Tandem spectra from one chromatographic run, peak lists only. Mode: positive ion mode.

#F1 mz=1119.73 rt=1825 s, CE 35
395.55	5
598.52	22
615.62	29
667.39	14
830.43	16
891.54	51
903.29	10
968.85	100
1076.22	18

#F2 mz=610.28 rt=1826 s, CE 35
195.12	18
224.25	3
236.16	9
365.21	13
366.16	4
368.12	12
397.17	97
398.31	23
434.25	3
436.14	13
448.21	100
449.23	23
577.22	25
578.26	8

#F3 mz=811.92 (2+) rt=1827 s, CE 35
666.17	24
666.93	13
680.22	75
681.06	29
722.95	25
736.80	100
737.48	44
788.54	22
793.94	9
1066.44	12
1164.48	11
1165.45	27
1166.47	12
1222.47	13

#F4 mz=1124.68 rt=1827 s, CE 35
863.40	4
864.42	3
899.49	2
994.55	6
995.60	7
1037.57	4
1038.56	7
1065.58	73
1066.61	100
1067.69	4
1095.60	2
1096.62	3
1105.58	18
1106.60	23

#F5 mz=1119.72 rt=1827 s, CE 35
580.52	100
615.52	33
617.60	47
635.50	69
849.31	84
1080.25	63

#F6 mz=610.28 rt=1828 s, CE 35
174.16	3
195.10	18
236.16	10
365.18	14
366.20	5
368.18	11
397.19	100
398.20	24
436.13	14
437.26	3
448.21	99
449.19	21
577.23	23
578.23	9

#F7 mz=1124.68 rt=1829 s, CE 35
863.40	2
864.44	3
994.60	3
995.52	8
1037.77	2
1038.59	6
1065.72	33
1066.58	100
1067.55	10
1096.59	4
1105.81	7
1106.64	25

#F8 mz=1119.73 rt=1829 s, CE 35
395.73	49
597.30	61
785.56	86
793.90	18
895.09	76
1017.41	100

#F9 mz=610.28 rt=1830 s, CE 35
174.25	4
195.15	17
236.18	8
365.22	15
366.27	4
368.31	12
397.24	99
398.27	26
434.23	4
436.22	12
448.23	100
449.21	26
577.24	24
578.26	8

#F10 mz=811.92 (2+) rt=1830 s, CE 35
666.27	25
666.98	10
680.20	67
680.87	30
722.79	20
736.73	100
737.43	55
788.54	20
793.60	11
1066.39	11
1164.43	11
1165.50	26
1166.52	10
1222.53	15

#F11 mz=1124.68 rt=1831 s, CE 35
863.47	3
864.57	3
994.50	7
995.55	9
1037.55	4
1038.53	6
1065.55	72
1066.55	100
1067.54	5
1095.56	3
1096.55	3
1105.59	18
1106.60	26

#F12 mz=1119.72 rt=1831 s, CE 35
339.43	34
599.47	100
665.37	42
1101.33	86

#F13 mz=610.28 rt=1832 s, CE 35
195.10	17
224.14	3
236.16	8
365.24	14
366.32	5
368.14	11
397.23	97
398.22	23
434.11	3
436.04	15
448.18	100
449.21	22
577.27	21
578.36	8

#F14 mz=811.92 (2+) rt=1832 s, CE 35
666.21	18
666.99	11
680.18	53
680.98	29
722.75	12
723.43	9
736.42	17
737.11	100
788.29	11
788.99	10
1066.36	10
1165.44	20
1166.49	10
1222.46	12

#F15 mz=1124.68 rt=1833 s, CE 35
864.49	4
899.59	2
949.58	2
994.56	5
995.53	9
1037.53	2
1038.61	6
1065.62	48
1066.57	100
1067.56	6
1096.66	3
1105.76	10
1106.60	25

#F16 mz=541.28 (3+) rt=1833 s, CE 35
482.02	3
491.43	10
497.62	4
509.93	6
525.87	2
582.91	3
626.08	2
679.95	8
680.76	3
728.38	3
736.65	100
737.39	14

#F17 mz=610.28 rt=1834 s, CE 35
174.19	4
195.11	19
236.23	10
365.21	15
366.22	6
368.19	11
397.23	100
398.22	24
434.24	3
436.05	14
448.19	99
449.21	24
577.22	22
578.19	9

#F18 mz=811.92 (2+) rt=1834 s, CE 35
666.20	16
666.88	9
680.21	49
680.92	29
722.82	13
723.54	10
736.94	100
737.93	8
788.58	17
793.59	9
1066.40	9
1165.45	19
1166.46	10
1222.47	11

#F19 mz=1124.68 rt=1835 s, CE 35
863.43	3
864.39	4
994.71	6
995.61	7
1037.58	4
1038.58	7
1065.61	65
1066.57	100
1067.57	6
1096.66	3
1105.60	16
1106.62	25

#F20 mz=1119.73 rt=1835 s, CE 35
431.53	100
607.41	83

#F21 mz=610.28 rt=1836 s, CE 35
195.14	19
236.17	10
365.23	14
366.30	5
368.26	10
397.21	97
398.21	23
434.21	3
436.18	12
448.20	100
449.16	23
577.23	25
578.22	8
592.22	3

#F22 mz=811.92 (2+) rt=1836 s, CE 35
666.22	19
680.17	63
680.95	30
722.95	24
728.07	8
736.75	100
737.49	41
788.26	13
788.97	9
1066.46	9
1164.38	9
1165.45	23
1166.45	9
1222.53	11

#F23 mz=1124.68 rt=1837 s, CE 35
863.52	2
864.49	3
949.62	2
994.51	4
995.54	8
1038.65	6
1062.72	2
1065.58	31
1066.52	100
1067.61	8
1096.68	4
1105.58	8
1106.61	27
1107.74	2

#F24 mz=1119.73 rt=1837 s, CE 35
485.91	23
615.19	100
669.38	93
708.97	63
1101.66	45

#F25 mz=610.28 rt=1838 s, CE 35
174.24	4
195.14	20
224.25	3
236.19	9
365.20	16
366.23	5
368.21	11
397.24	95
398.23	25
436.12	12
448.21	100
449.17	20
577.22	22
578.25	8

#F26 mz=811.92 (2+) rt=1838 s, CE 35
666.21	23
666.95	12
680.22	69
681.04	28
722.81	18
736.74	100
737.46	45
788.48	22
793.67	11
1066.40	12
1164.48	11
1165.46	25
1166.49	10
1222.60	13

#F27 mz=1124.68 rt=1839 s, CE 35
863.42	4
864.47	3
949.57	2
994.59	6
995.60	8
1037.56	3
1038.63	5
1065.57	64
1066.55	100
1067.64	5
1095.62	2
1096.73	3
1105.54	14
1106.59	25

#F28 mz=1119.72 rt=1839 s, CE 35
743.91	15
745.66	100
964.07	38

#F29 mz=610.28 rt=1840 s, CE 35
195.13	18
236.23	10
365.26	13
366.24	4
368.20	11
397.18	100
398.23	24
434.28	4
436.13	13
448.19	100
449.22	21
577.17	24
578.31	8
592.23	3

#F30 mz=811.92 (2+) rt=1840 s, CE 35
666.28	24
666.98	13
679.88	25
680.51	74
723.02	26
728.04	9
736.73	100
737.45	56
788.51	22
794.04	9
1066.44	10
1164.70	13
1165.54	25
1222.49	13

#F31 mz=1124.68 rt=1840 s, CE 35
863.38	3
864.52	4
994.54	6
995.58	7
1037.67	3
1038.62	6
1065.53	59
1066.54	100
1067.54	4
1095.59	3
1096.56	3
1105.55	15
1106.60	24

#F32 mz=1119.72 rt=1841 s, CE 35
626.35	100

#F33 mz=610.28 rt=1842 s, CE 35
174.11	3
195.10	15
236.17	9
365.21	14
366.31	5
368.17	10
397.23	95
398.23	23
434.17	3
436.21	11
448.17	100
449.23	20
577.24	23
578.26	9

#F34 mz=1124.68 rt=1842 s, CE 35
863.45	2
864.44	3
949.57	2
994.55	5
995.57	9
1037.59	2
1038.56	6
1065.56	42
1066.55	100
1067.69	6
1096.56	4
1105.63	11
1106.59	24

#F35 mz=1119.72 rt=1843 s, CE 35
395.29	74
744.93	100
796.36	19
985.22	50
1061.37	51
1101.34	59

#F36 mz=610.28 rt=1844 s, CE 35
195.08	21
224.22	4
236.18	9
365.21	13
366.20	5
368.23	12
397.21	100
398.22	21
436.08	14
448.14	99
449.20	23
577.20	23
578.23	11
592.21	5

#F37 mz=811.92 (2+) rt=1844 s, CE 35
666.52	23
679.88	21
680.54	69
722.78	18
723.52	9
736.78	100
737.49	43
788.57	18
794.04	8
1066.41	10
1164.46	11
1165.52	25
1166.53	10
1222.48	13

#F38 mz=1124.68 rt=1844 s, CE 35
863.49	2
864.48	4
949.65	2
994.49	4
995.47	8
1038.53	6
1065.58	34
1066.55	100
1067.62	8
1096.69	3
1105.60	8
1106.60	27
1107.60	2

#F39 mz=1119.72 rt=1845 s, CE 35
515.37	100

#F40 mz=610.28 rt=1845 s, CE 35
174.19	3
195.13	18
224.11	3
236.16	9
365.23	15
366.24	4
368.20	10
397.18	100
398.24	22
436.14	11
448.15	94
449.25	21
577.26	22
578.27	8

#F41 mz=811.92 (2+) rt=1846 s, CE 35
666.22	17
680.19	54
680.94	26
723.08	15
736.28	11
737.00	100
788.28	11
788.92	10
793.65	8
1066.39	8
1164.54	11
1165.51	19
1166.50	9
1222.49	11

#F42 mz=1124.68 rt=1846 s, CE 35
863.48	3
864.56	3
948.60	2
949.59	2
994.54	6
995.52	8
1037.82	3
1038.58	6
1065.58	59
1066.56	100
1067.63	6
1096.61	4
1105.57	15
1106.62	26

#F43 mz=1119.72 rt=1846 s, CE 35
429.78	41
973.41	8
1008.52	16
1012.22	100

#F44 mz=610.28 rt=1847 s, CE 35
174.23	4
195.10	18
236.27	10
365.28	14
366.28	5
368.17	10
397.22	100
398.24	23
434.29	3
436.16	13
448.13	100
449.18	21
577.24	24
578.35	7

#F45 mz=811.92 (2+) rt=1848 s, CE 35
666.22	26
666.96	10
680.19	71
680.96	40
723.08	23
736.72	100
737.47	63
788.51	20
793.60	10
1066.47	9
1164.48	11
1165.47	26
1166.46	14
1222.55	13

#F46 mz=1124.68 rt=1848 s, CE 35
864.52	4
899.60	2
994.61	3
995.54	9
1037.65	2
1038.58	6
1065.76	25
1066.60	100
1067.54	8
1096.61	3
1106.52	32
1107.62	3

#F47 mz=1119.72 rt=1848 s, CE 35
615.56	23
1071.29	23
1088.04	100
1101.50	9

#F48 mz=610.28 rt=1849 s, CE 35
195.09	18
236.23	8
365.27	13
366.24	3
368.21	12
397.24	98
398.27	25
436.13	15
448.19	100
449.22	23
577.25	23
578.24	8
591.19	3
592.23	4

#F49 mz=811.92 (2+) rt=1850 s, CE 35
666.25	22
667.02	10
680.19	71
680.95	31
722.92	25
736.73	100
737.45	56
788.50	24
794.06	10
1066.44	10
1164.60	13
1165.47	22
1166.49	13
1222.54	15

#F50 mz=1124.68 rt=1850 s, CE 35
863.45	3
864.47	3
949.54	2
994.71	6
995.69	8
1037.57	3
1038.56	6
1065.58	55
1066.56	100
1067.60	6
1096.58	3
1105.58	12
1106.57	28
1107.64	2

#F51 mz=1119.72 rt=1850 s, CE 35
865.04	100
1091.61	65

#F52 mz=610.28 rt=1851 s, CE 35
195.10	19
224.17	5
236.20	9
365.24	15
366.20	6
368.19	10
397.24	100
398.19	26
434.18	4
436.18	12
448.19	100
449.19	25
577.20	23
578.30	9

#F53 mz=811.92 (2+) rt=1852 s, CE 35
666.21	26
666.98	20
680.16	69
680.99	44
723.19	30
736.73	100
737.44	69
788.52	26
793.59	13
1066.40	13
1164.55	13
1165.48	23
1166.49	15
1222.47	15

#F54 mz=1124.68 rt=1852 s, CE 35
863.48	3
864.42	3
949.48	3
994.46	6
995.56	9
1037.57	4
1038.58	6
1065.55	66
1066.55	100
1067.56	6
1095.54	3
1096.68	4
1105.56	13
1106.59	27

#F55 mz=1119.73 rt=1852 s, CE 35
617.37	85
864.70	100
1075.59	41
1086.78	30

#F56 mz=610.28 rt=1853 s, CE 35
195.16	19
224.25	3
236.17	10
365.24	15
366.30	5
368.18	11
397.20	98
398.20	25
434.25	4
436.11	14
448.22	100
449.19	22
577.25	25
578.33	10

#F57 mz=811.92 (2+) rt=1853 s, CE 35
666.16	16
666.92	10
680.20	57
680.96	33
722.77	17
723.43	8
736.46	24
737.07	100
737.90	11
788.70	20
1164.51	11
1165.49	22
1166.47	9
1222.52	11

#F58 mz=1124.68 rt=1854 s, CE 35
863.48	3
864.54	4
949.54	3
994.56	4
995.58	9
1037.49	3
1038.60	6
1065.54	51
1066.56	100
1067.54	6
1096.53	4
1105.56	11
1106.57	27

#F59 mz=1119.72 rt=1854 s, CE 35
617.33	21
665.49	7
1091.45	27
1095.69	100
1096.90	18

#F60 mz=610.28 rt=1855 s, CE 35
174.12	3
195.10	18
236.12	9
365.20	13
366.26	4
368.12	11
397.19	99
398.22	22
434.17	3
436.04	12
448.17	100
449.20	24
577.25	23
578.31	9

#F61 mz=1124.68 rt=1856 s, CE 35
863.51	4
864.50	3
949.57	2
994.55	7
995.57	9
1037.53	4
1038.58	6
1065.52	80
1066.55	100
1067.67	6
1095.68	3
1096.69	3
1105.57	20
1106.59	27

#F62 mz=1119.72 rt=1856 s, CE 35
667.29	88
877.42	100

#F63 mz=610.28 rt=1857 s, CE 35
195.11	17
224.17	3
236.13	10
365.21	12
366.23	5
368.17	10
397.21	93
398.23	25
436.10	14
448.16	100
449.17	19
577.24	23
578.21	9
592.26	3

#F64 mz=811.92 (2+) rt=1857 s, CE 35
666.18	19
666.84	9
680.20	58
680.94	31
722.81	17
728.09	9
736.78	100
737.49	41
788.44	21
794.11	9
1066.45	8
1165.43	23
1166.44	11
1222.48	13

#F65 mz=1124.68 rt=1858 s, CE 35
863.48	3
864.46	5
994.59	8
995.58	8
1037.62	3
1038.69	5
1062.64	2
1065.55	79
1066.55	100
1067.54	6
1095.62	2
1096.67	2
1105.56	19
1106.59	26

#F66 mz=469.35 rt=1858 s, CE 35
214.97	64
223.37	36
239.81	100
264.15	64
307.01	40
309.14	43
310.02	98
354.75	87
374.11	85
377.14	45
378.82	93
450.80	81
451.63	68
453.79	53

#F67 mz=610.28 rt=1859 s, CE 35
174.18	3
195.12	20
224.24	3
236.13	8
365.17	15
366.25	5
368.19	11
397.19	99
398.23	24
436.02	13
448.13	100
449.17	24
577.25	25
578.22	9

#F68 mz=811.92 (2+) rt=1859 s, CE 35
666.22	21
667.06	10
680.20	62
680.96	29
723.03	24
736.74	100
737.53	40
788.54	24
794.07	9
1066.44	9
1164.56	12
1165.47	19
1166.55	8
1222.56	10

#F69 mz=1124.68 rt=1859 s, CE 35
863.39	2
864.40	4
949.51	2
994.65	4
995.54	8
1037.55	2
1038.58	7
1065.57	33
1066.56	100
1067.68	8
1096.59	3
1105.70	7
1106.56	26

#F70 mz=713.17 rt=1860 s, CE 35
260.03	4
328.07	5
331.07	3
345.10	2
346.02	4
352.99	7
361.13	100

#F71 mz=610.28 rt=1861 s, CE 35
195.19	17
236.20	10
365.22	15
366.25	5
368.27	11
369.28	3
397.27	99
398.28	25
436.11	13
448.19	100
449.31	21
577.23	24
578.34	9
592.20	3

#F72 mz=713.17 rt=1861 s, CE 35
260.09	4
328.13	4
331.10	3
345.10	3
346.22	4
353.02	7
361.07	100

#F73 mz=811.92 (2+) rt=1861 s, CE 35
666.28	22
680.19	71
680.96	39
722.71	16
723.50	15
736.76	100
737.44	59
788.30	13
788.98	11
793.99	11
1066.43	12
1165.52	26
1166.52	11
1222.46	16

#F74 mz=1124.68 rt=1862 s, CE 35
863.50	2
864.43	3
949.57	2
994.51	4
995.54	8
1037.58	2
1038.49	5
1062.63	2
1065.54	49
1066.59	100
1067.56	6
1096.59	3
1105.58	12
1106.52	28

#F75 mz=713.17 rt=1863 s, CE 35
260.10	4
303.22	2
328.03	5
331.06	3
345.15	3
346.16	4
353.01	7
361.10	100

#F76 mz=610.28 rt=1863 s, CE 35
195.14	15
236.12	8
365.14	11
366.20	5
368.22	10
369.26	3
397.22	91
398.21	24
434.21	3
436.15	11
448.20	100
449.19	20
577.21	21
578.20	8

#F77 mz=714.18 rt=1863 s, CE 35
260.08	5
327.99	4
329.12	2
331.12	4
345.11	2
346.08	5
353.04	8
354.15	2
361.08	100
362.14	36

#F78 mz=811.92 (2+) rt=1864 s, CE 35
666.38	21
666.99	10
680.20	75
680.94	40
723.03	31
736.75	100
737.45	60
788.51	25
793.62	11
1066.34	11
1164.47	12
1165.51	30
1166.47	12
1222.47	15

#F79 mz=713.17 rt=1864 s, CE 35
260.07	5
328.10	4
331.12	3
345.09	2
346.14	4
353.10	8
361.14	100

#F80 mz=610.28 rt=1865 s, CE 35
174.20	3
195.12	16
236.22	9
365.21	14
366.19	4
368.15	11
397.19	96
398.23	23
434.28	3
436.13	12
448.18	100
449.19	18
577.20	22
578.29	7

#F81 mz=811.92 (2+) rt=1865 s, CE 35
666.19	22
667.00	12
680.26	81
681.01	38
722.75	17
723.52	12
736.71	100
737.49	62
788.52	26
793.98	13
1164.49	12
1165.47	27
1166.51	14
1222.47	16

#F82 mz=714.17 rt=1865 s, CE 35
260.08	5
261.17	2
328.08	5
329.08	2
331.10	4
332.18	2
345.00	2
346.16	5
353.08	8
354.12	3
361.13	100
362.10	46

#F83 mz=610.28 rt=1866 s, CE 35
174.27	3
195.15	17
236.17	10
348.33	3
365.15	14
366.29	5
368.19	10
397.18	97
398.32	23
436.02	11
448.16	100
449.15	25
577.19	24
578.30	8

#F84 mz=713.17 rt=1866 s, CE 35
260.10	5
328.12	5
331.15	3
345.05	3
346.17	4
353.08	7
361.09	100

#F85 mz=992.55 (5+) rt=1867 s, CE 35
700.52	60
764.53	73
821.04	55
911.72	49
934.52	47
944.54	75
949.08	66
1048.19	100
1064.69	57
1104.54	93
1105.15	67
1106.99	59
1273.87	83
1376.20	54

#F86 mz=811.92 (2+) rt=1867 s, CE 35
666.17	23
666.81	9
680.19	68
680.95	40
723.00	23
736.76	100
737.46	65
788.49	22
793.70	9
1066.43	12
1164.45	11
1165.48	22
1166.47	14
1222.49	13

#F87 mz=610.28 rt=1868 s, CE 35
174.18	4
195.17	19
224.07	4
236.21	10
365.21	14
366.24	5
368.18	13
397.22	100
398.22	24
436.08	14
448.13	100
449.17	24
577.24	23
578.31	7

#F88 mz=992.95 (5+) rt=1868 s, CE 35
764.49	49
820.86	22
849.51	20
911.63	22
934.43	24
944.54	41
949.17	38
1048.20	62
1104.69	100
1107.12	67
1207.31	25
1235.86	30
1273.53	26
1376.43	47

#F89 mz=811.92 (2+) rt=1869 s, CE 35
666.29	14
667.00	10
680.16	37
680.92	39
722.88	10
723.55	6
737.02	100
737.90	13
788.60	18
1066.40	7
1164.43	7
1165.48	17
1166.47	10
1222.48	10

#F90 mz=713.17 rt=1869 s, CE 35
260.05	4
328.12	4
331.04	3
346.10	4
353.02	7
361.09	100

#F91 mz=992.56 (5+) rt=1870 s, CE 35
700.63	47
764.52	77
821.09	50
944.82	47
949.16	48
1048.21	92
1064.63	56
1104.55	86
1105.27	100
1107.13	46
1188.77	45
1207.64	44
1274.34	49
1376.74	51

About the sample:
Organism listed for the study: Spinacia oleracea
Mass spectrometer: LTQ-FT (Thermo Fisher Scientific)
This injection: cultivar: Kanaji; organism: Spinacia oleracea; treatment: UV cut film; tissue: leaf
